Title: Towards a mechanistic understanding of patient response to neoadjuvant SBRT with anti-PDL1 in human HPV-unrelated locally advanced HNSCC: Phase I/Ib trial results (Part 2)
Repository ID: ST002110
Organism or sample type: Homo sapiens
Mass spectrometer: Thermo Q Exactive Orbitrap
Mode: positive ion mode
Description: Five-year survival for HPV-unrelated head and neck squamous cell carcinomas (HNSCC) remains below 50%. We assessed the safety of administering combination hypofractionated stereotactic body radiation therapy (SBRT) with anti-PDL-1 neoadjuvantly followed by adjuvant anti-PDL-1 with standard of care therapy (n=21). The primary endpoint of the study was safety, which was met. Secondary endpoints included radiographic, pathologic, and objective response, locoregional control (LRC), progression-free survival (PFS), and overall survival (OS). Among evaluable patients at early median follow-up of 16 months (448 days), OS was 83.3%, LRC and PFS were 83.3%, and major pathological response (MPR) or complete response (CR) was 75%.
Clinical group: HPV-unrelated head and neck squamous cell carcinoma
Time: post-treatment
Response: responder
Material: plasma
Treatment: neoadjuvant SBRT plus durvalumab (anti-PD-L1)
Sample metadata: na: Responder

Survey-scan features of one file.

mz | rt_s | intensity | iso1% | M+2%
208.891 | 165 | 1.3e3 | - | -
261.130 | 165 | 1.3e3 | - | -
868.541 | 166 | 3.2e3 | - | -
487.360 | 166 | 1.9e3 | - | -
226.012 | 166 | 2.4e4 | - | -
185.983 | 166 | 1.4e4 | - | -
723.541 | 166 | 3.9e3 | - | -
199.015 | 166 | 3.9e3 | - | -
98.961 | 166 | 3.1e3 | - | -
783.637 | 166 | 2.9e3 | - | -
439.382 | 166 | 2.9e3 | - | -
182.018 | 166 | 2.8e3 | - | -
112.519 | 166 | 2.6e3 | - | -
799.669 | 166 | 2.6e3 | - | -
354.932 | 166 | 1.6e3 | - | -
131.533 | 167 | 7.4e4 | - | -
132.531 | 167 | 3.0e4 | - | -
97.076 | 167 | 2.0e4 | - | -
104.107 | 167 | 1.7e4 | - | -
482.404 | 167 | 9.9e3 | - | -
85.084 | 167 | 8.4e3 | - | -
76.039 | 167 | 6.2e3 | - | -
123.941 | 167 | 6.1e3 | - | -
116.107 | 167 | 5.9e3 | - | -
443.334 | 167 | 5.5e3 | - | -
112.896 | 167 | 5.1e3 | - | -
399.308 | 167 | 3.8e3 | - | -
766.537 | 167 | 3.0e3 | - | -
109.076 | 167 | 2.7e3 | - | -
305.303 | 167 | 2.7e3 | - | -
130.050 | 167 | 2.7e3 | - | -
375.214 | 167 | 2.3e3 | - | -
531.386 | 167 | 2.1e3 | - | -
90.055 | 167 | 1.8e3 | - | -
178.159 | 167 | 1.4e3 | - | -
132.035 | 167 | 9.1e3 | - | -
195.123 | 167 | 3.4e3 | - | -
208.020 | 167 | 2.1e3 | - | -
172.103 | 167 | 1.6e3 | - | -
140.082 | 168 | 5.9e4 | - | -
81.045 | 168 | 5.4e4 | - | -
179.093 | 168 | 2.3e4 | - | -
163.098 | 168 | 1.6e4 | - | -
337.167 | 168 | 1.5e4 | - | -
98.071 | 168 | 1.1e4 | - | -
438.378 | 168 | 8.4e3 | - | -
339.163 | 168 | 5.4e3 | - | -
281.247 | 168 | 3.2e3 | - | -
821.084 | 168 | 2.6e3 | - | -
132.055 | 168 | 2.5e3 | - | -
235.180 | 168 | 1.6e3 | - | -
394.352 | 168 | 8.6e3 | - | -
120.025 | 169 | 3.8e3 | - | -
130.086 | 169 | 2.0e3 | - | -
269.226 | 170 | 1.5e5 | 21 | -
454.292 | 170 | 3.6e4 | 23 | -
476.274 | 170 | 1.0e4 | 39 | -
79.990 | 170 | 7.3e3 | - | -
210.128 | 170 | 6.7e3 | - | -
757.556 | 170 | 5.7e3 | - | -
809.083 | 170 | 4.4e3 | 65 | -
524.272 | 170 | 4.1e3 | - | -
224.988 | 170 | 3.9e3 | - | -
155.154 | 170 | 3.5e3 | - | -
815.692 | 170 | 2.9e3 | - | -
354.336 | 170 | 2.9e3 | - | -
129.066 | 170 | 2.8e3 | - | -
185.988 | 170 | 2.7e3 | - | -
98.984 | 170 | 2.6e3 | - | -
553.389 | 170 | 2.3e3 | - | -
333.334 | 170 | 2.2e3 | - | -
815.632 | 170 | 1.8e3 | - | -
185.007 | 170 | 1.8e3 | - | -
192.138 | 170 | 1.5e3 | - | -
125.107 | 170 | 1.5e3 | - | -
480.308 | 170 | 4.3e4 | 30 | 7
223.988 | 170 | 4.2e4 | - | -
502.290 | 170 | 2.1e4 | 20 | -
785.652 | 170 | 1.4e4 | - | -
111.522 | 170 | 8.0e3 | - | -
700.571 | 170 | 7.0e3 | - | -
112.519 | 170 | 5.4e3 | - | -
796.076 | 170 | 4.7e3 | - | -
807.634 | 170 | 4.4e3 | - | -
722.553 | 170 | 4.4e3 | - | -
531.407 | 170 | 4.4e3 | - | -
498.256 | 170 | 3.8e3 | - | -
742.573 | 170 | 3.6e3 | - | -
774.597 | 170 | 3.5e3 | - | -
91.006 | 170 | 3.2e3 | - | -
293.098 | 170 | 3.1e3 | - | -
516.306 | 170 | 2.9e3 | - | -
673.528 | 170 | 2.6e3 | - | -
891.544 | 170 | 2.3e3 | - | -
100.011 | 170 | 2.2e3 | - | -
479.296 | 170 | 2.2e3 | - | -
570.354 | 170 | 2.0e3 | - | -
470.314 | 170 | 1.8e3 | - | -
133.033 | 171 | 4.3e3 | - | -
131.956 | 171 | 1.5e3 | - | -
84.064 | 171 | 8.6e4 | - | -
111.519 | 171 | 4.5e4 | - | -
112.018 | 171 | 3.7e4 | - | -
256.263 | 171 | 3.2e4 | 22 | -
215.983 | 171 | 2.8e4 | - | -
186.981 | 171 | 1.4e4 | - | -
84.057 | 171 | 1.3e4 | - | -
140.986 | 171 | 1.1e4 | - | -
778.535 | 171 | 2.5e3 | - | -
182.962 | 171 | 2.3e3 | - | -
219.873 | 171 | 2.1e3 | - | -
858.599 | 171 | 1.9e3 | - | -
290.074 | 171 | 1.6e3 | - | -
340.394 | 171 | 1.5e3 | - | -
616.177 | 171 | 1.4e3 | - | -
760.584 | 172 | 1.8e5 | - | -
139.988 | 172 | 6.7e4 | 5 | 42
468.308 | 172 | 4.6e4 | 23 | -
490.290 | 172 | 1.5e4 | 18 | -
217.979 | 172 | 1.4e4 | - | -
794.605 | 172 | 1.3e4 | 61 | -
183.010 | 172 | 1.3e4 | - | -
756.553 | 172 | 1.2e4 | - | -
216.981 | 172 | 1.1e4 | - | -
208.015 | 172 | 7.1e3 | - | -
730.537 | 172 | 5.7e3 | - | -
359.240 | 172 | 5.1e3 | - | -
218.978 | 172 | 4.8e3 | - | -
785.085 | 172 | 4.6e3 | 38 | -
836.668 | 172 | 4.0e3 | - | -
535.396 | 172 | 3.9e3 | - | -
697.525 | 172 | 3.4e3 | - | -
817.590 | 172 | 2.8e3 | - | -
333.299 | 172 | 2.7e3 | - | -
822.091 | 172 | 2.5e3 | - | -
115.087 | 172 | 2.4e3 | - | -
151.097 | 172 | 1.7e3 | - | -
228.958 | 172 | 1.4e3 | - | -
812.613 | 172 | 3.4e4 | - | -
731.605 | 172 | 2.2e4 | - | -
762.591 | 172 | 2.1e4 | 25 | -
813.683 | 172 | 2.0e4 | - | -
702.562 | 172 | 8.7e3 | - | -
676.546 | 172 | 7.2e3 | - | -
355.281 | 172 | 4.6e3 | - | -
350.326 | 172 | 4.4e3 | - | -
770.602 | 172 | 3.9e3 | - | -
717.590 | 172 | 3.1e3 | - | -
798.091 | 172 | 2.4e3 | - | -
285.334 | 172 | 2.2e3 | - | -
561.412 | 172 | 1.6e3 | - | -
547.352 | 173 | 3.4e3 | - | -
834.653 | 173 | 2.2e3 | - | -
237.020 | 173 | 1.9e3 | - | -
102.066 | 173 | 1.3e4 | - | -
228.007 | 173 | 1.0e4 | - | -
163.133 | 173 | 9.3e3 | - | -
282.279 | 174 | 4.9e4 | 21 | -
140.082 | 174 | 2.0e4 | - | -
179.093 | 174 | 1.7e4 | - | -
176.952 | 174 | 6.5e3 | - | -
98.071 | 174 | 2.0e3 | - | -
133.063 | 174 | 1.7e3 | - | -
144.838 | 174 | 1.5e3 | - | -
227.154 | 174 | 1.3e3 | - | -
723.540 | 174 | 5.2e3 | - | -
769.592 | 174 | 4.6e3 | - | -
112.519 | 174 | 2.8e3 | - | -
788.669 | 174 | 1.9e3 | - | -
743.576 | 174 | 1.8e3 | - | -
779.604 | 174 | 1.5e3 | - | -
544.339 | 175 | 2.5e5 | 28 | 5
520.339 | 175 | 1.9e5 | 27 | 4
566.321 | 175 | 7.9e4 | 32 | -
542.321 | 175 | 4.8e4 | 31 | -
701.558 | 175 | 2.0e4 | - | -
759.636 | 175 | 8.3e3 | - | -
482.360 | 175 | 7.7e3 | - | -
624.280 | 175 | 7.3e3 | 31 | -
184.073 | 175 | 6.9e3 | - | -
79.990 | 175 | 6.4e3 | - | -
705.589 | 175 | 5.1e3 | - | -
600.279 | 175 | 4.6e3 | - | -
582.295 | 175 | 3.9e3 | - | -
731.541 | 175 | 3.9e3 | - | -
198.017 | 175 | 3.4e3 | - | -
558.296 | 175 | 3.2e3 | - | -
890.541 | 175 | 3.1e3 | - | -
666.247 | 175 | 2.6e3 | - | -
130.522 | 175 | 2.6e3 | - | -
300.633 | 175 | 2.5e3 | - | -
202.996 | 175 | 2.3e3 | - | -
224.992 | 175 | 2.0e3 | - | -
279.159 | 175 | 2.0e3 | - | -
268.263 | 175 | 2.0e3 | - | -
183.020 | 175 | 1.7e3 | - | -
172.103 | 175 | 1.7e3 | - | -
590.321 | 175 | 1.7e3 | - | -
240.232 | 175 | 1.6e3 | - | -
90.055 | 175 | 1.5e3 | - | -
208.891 | 175 | 1.4e3 | - | -
87.092 | 175 | 1.2e3 | - | -
106.950 | 175 | 2.6e3 | - | -
642.248 | 175 | 2.3e3 | - | -
908.511 | 175 | 1.9e3 | - | -
173.941 | 175 | 1.8e3 | - | -
114.016 | 176 | 1.9e3 | - | -
152.047 | 176 | 5.5e3 | - | -
167.999 | 176 | 2.2e3 | - | -
185.989 | 176 | 2.1e3 | - | -
733.612 | 177 | 2.2e3 | - | -
460.278 | 177 | 2.1e3 | - | -
779.540 | 177 | 1.8e3 | - | -
104.107 | 177 | 1.6e4 | - | -
226.180 | 177 | 1.2e4 | - | -
139.915 | 177 | 1.1e4 | - | -
354.336 | 177 | 8.7e3 | - | -
438.297 | 177 | 4.7e3 | - | -
209.153 | 177 | 3.7e3 | - | -
182.154 | 177 | 3.0e3 | - | -
336.326 | 177 | 2.7e3 | - | -
198.185 | 177 | 2.7e3 | - | -
504.342 | 177 | 2.1e3 | - | -
230.005 | 177 | 1.7e3 | - | -
100.011 | 177 | 1.6e3 | - | -
512.334 | 178 | 2.7e3 | - | -
521.419 | 179 | 1.6e4 | 41 | -
561.412 | 179 | 1.2e4 | 45 | -
539.430 | 179 | 3.4e3 | - | -
439.301 | 179 | 1.2e3 | - | -
780.553 | 179 | 2.8e4 | 57 | -
413.323 | 179 | 6.1e3 | - | -
556.457 | 179 | 5.5e3 | - | -
172.152 | 179 | 4.0e3 | - | -
842.524 | 179 | 3.8e3 | - | -
141.102 | 179 | 3.7e3 | - | -
326.378 | 179 | 2.7e3 | - | -
483.364 | 179 | 2.4e3 | - | -
810.090 | 179 | 2.1e3 | - | -
93.057 | 179 | 1.6e3 | - | -
364.357 | 179 | 1.6e3 | - | -
494.323 | 180 | 5.2e4 | 25 | -
516.305 | 180 | 1.7e4 | 29 | -
368.425 | 180 | 2.1e3 | - | -
381.986 | 180 | 1.9e3 | - | -
140.082 | 181 | 2.6e4 | - | -
226.951 | 181 | 4.0e3 | - | -
673.527 | 181 | 2.9e3 | - | -
724.544 | 181 | 2.6e3 | - | -
179.064 | 181 | 2.2e3 | - | -
84.066 | 181 | 1.9e3 | - | -
132.987 | 181 | 1.8e3 | - | -
218.920 | 181 | 1.8e3 | - | -
90.091 | 181 | 1.7e3 | - | -
491.370 | 182 | 7.1e3 | - | -
244.190 | 182 | 6.9e3 | - | -
148.935 | 182 | 4.2e3 | - | -
796.076 | 182 | 3.2e3 | - | -
209.153 | 182 | 2.6e3 | - | -
468.389 | 182 | 1.6e3 | - | -
73.076 | 182 | 1.4e3 | - | -
101.071 | 182 | 3.7e5 | - | -
80.948 | 182 | 1.9e5 | - | -
82.945 | 182 | 6.0e4 | - | -
121.974 | 182 | 5.6e4 | - | -
228.196 | 182 | 1.8e4 | 9 | -
123.971 | 182 | 1.7e4 | - | -
469.388 | 182 | 1.7e4 | 35 | -
138.906 | 182 | 1.5e4 | - | -
628.498 | 182 | 1.3e4 | - | -
107.967 | 182 | 1.3e4 | - | -
96.922 | 182 | 1.2e4 | - | -
563.427 | 182 | 8.7e3 | - | -
408.368 | 182 | 8.5e3 | - | -
148.993 | 182 | 8.4e3 | - | -
198.862 | 182 | 5.7e3 | - | -
196.865 | 182 | 5.5e3 | - | -
181.930 | 182 | 5.1e3 | - | -
98.071 | 182 | 4.8e3 | - | -
803.538 | 182 | 4.5e3 | - | -
98.919 | 182 | 3.4e3 | - | -
868.542 | 182 | 3.2e3 | - | -
138.102 | 182 | 3.2e3 | - | -
103.095 | 182 | 3.2e3 | - | -
195.993 | 182 | 3.2e3 | - | -
774.598 | 182 | 2.3e3 | - | -
389.973 | 182 | 2.3e3 | - | -
135.003 | 182 | 2.3e3 | - | -
99.092 | 182 | 2.2e3 | - | -
799.668 | 182 | 1.7e3 | - | -
102.055 | 182 | 1.5e3 | - | -
173.941 | 182 | 1.4e3 | - | -
584.472 | 183 | 1.2e4 | 46 | -
139.915 | 183 | 1.1e4 | - | -
122.924 | 183 | 6.7e3 | - | -
106.951 | 183 | 3.3e3 | - | -
482.324 | 183 | 2.7e3 | - | -
87.092 | 183 | 2.1e3 | - | -
261.131 | 183 | 1.8e3 | - | -
70.048 | 183 | 1.7e3 | - | -
140.107 | 183 | 1.5e3 | - | -
540.446 | 184 | 1.9e4 | 33 | -
334.310 | 184 | 1.8e4 | 32 | -
84.057 | 184 | 7.7e3 | - | -
496.420 | 185 | 2.1e4 | 26 | -
104.107 | 185 | 1.2e4 | - | -
501.376 | 185 | 9.3e3 | - | -
203.933 | 185 | 9.2e3 | - | -
802.535 | 185 | 8.6e3 | - | -
140.904 | 185 | 7.8e3 | - | -
570.355 | 185 | 7.0e3 | 53 | -
236.998 | 185 | 6.2e3 | - | -
179.933 | 185 | 5.3e3 | - | -
216.923 | 185 | 5.0e3 | - | -
163.001 | 185 | 4.5e3 | - | -
91.006 | 185 | 3.6e3 | - | -
190.902 | 185 | 3.5e3 | - | -
185.007 | 185 | 3.0e3 | - | -
508.376 | 185 | 2.9e3 | - | -
206.894 | 185 | 2.7e3 | - | -
221.870 | 185 | 2.6e3 | - | -
592.337 | 185 | 2.5e3 | - | -
165.925 | 185 | 2.4e3 | - | -
120.102 | 185 | 2.3e3 | - | -
574.264 | 185 | 1.9e3 | - | -
78.031 | 185 | 1.8e3 | - | -
139.050 | 185 | 1.6e3 | - | -
769.558 | 185 | 1.5e3 | - | -
105.953 | 185 | 9.3e4 | - | -
408.368 | 185 | 2.2e4 | - | -
452.394 | 185 | 2.1e4 | 27 | -
457.349 | 185 | 1.7e4 | - | -
413.323 | 185 | 1.7e4 | - | -
99.055 | 185 | 1.1e4 | - | -
103.131 | 185 | 7.9e3 | - | -
123.941 | 185 | 5.9e3 | - | -
231.928 | 185 | 4.2e3 | - | -
112.021 | 185 | 3.5e3 | - | -
112.519 | 185 | 2.9e3 | - | -
144.838 | 185 | 2.0e3 | - | -
425.359 | 185 | 1.7e3 | - | -
145.030 | 185 | 1.6e3 | - | -
102.068 | 186 | 3.1e3 | - | -
825.557 | 186 | 2.4e3 | - | -
198.017 | 186 | 1.9e3 | - | -
144.933 | 186 | 1.8e3 | - | -
248.170 | 186 | 1.6e3 | - | -
252.174 | 186 | 1.6e3 | - | -
369.297 | 186 | 2.2e4 | - | -
364.342 | 186 | 2.1e4 | 29 | -
347.315 | 186 | 1.0e4 | - | -
135.067 | 186 | 6.9e3 | - | -
256.263 | 186 | 5.7e3 | - | -
132.055 | 186 | 3.9e3 | - | -
148.987 | 186 | 2.9e3 | - | -
754.537 | 186 | 2.8e3 | - | -
212.201 | 186 | 2.2e3 | - | -
129.066 | 186 | 2.0e3 | - | -
226.159 | 186 | 1.6e3 | - | -
804.542 | 186 | 1.5e3 | - | -
445.367 | 186 | 1.5e3 | - | -
172.103 | 186 | 1.4e3 | - | -
395.220 | 187 | 5.5e3 | - | -
491.370 | 187 | 5.0e3 | - | -
798.540 | 187 | 4.3e3 | - | -
384.347 | 187 | 2.4e3 | - | -
273.167 | 187 | 1.7e3 | - | -
81.045 | 188 | 1.3e5 | 4 | -
113.071 | 188 | 1.0e5 | - | -
140.082 | 188 | 7.6e4 | - | -
99.055 | 188 | 4.5e4 | - | -
163.098 | 188 | 2.8e4 | - | -
71.060 | 188 | 2.2e4 | - | -
98.071 | 188 | 2.1e4 | - | -
138.066 | 188 | 1.3e4 | - | -
124.051 | 188 | 8.6e3 | - | -
173.078 | 188 | 7.0e3 | - | -
100.039 | 188 | 6.6e3 | - | -
85.076 | 188 | 3.2e3 | - | -
299.258 | 188 | 2.6e3 | - | -
468.419 | 188 | 2.2e3 | - | -
125.107 | 188 | 1.7e3 | - | -
135.117 | 188 | 1.7e3 | - | -
79.021 | 188 | 1.5e3 | - | -
80.948 | 188 | 7.8e4 | - | -
809.082 | 188 | 2.0e3 | - | -
86.060 | 188 | 1.5e3 | - | -
110.071 | 189 | 7.5e3 | - | -
601.485 | 189 | 3.2e3 | - | -
382.204 | 189 | 2.5e3 | - | -
380.209 | 190 | 6.2e3 | - | -
283.263 | 190 | 3.7e3 | - | -
132.102 | 190 | 2.9e3 | - | -
195.123 | 190 | 2.5e3 | - | -
137.025 | 190 | 2.5e3 | - | -
215.125 | 190 | 1.9e3 | - | -
105.953 | 191 | 1.1e5 | - | -
104.107 | 191 | 2.4e4 | - | -
100.076 | 191 | 1.8e4 | - | -
114.091 | 191 | 1.4e4 | - | -
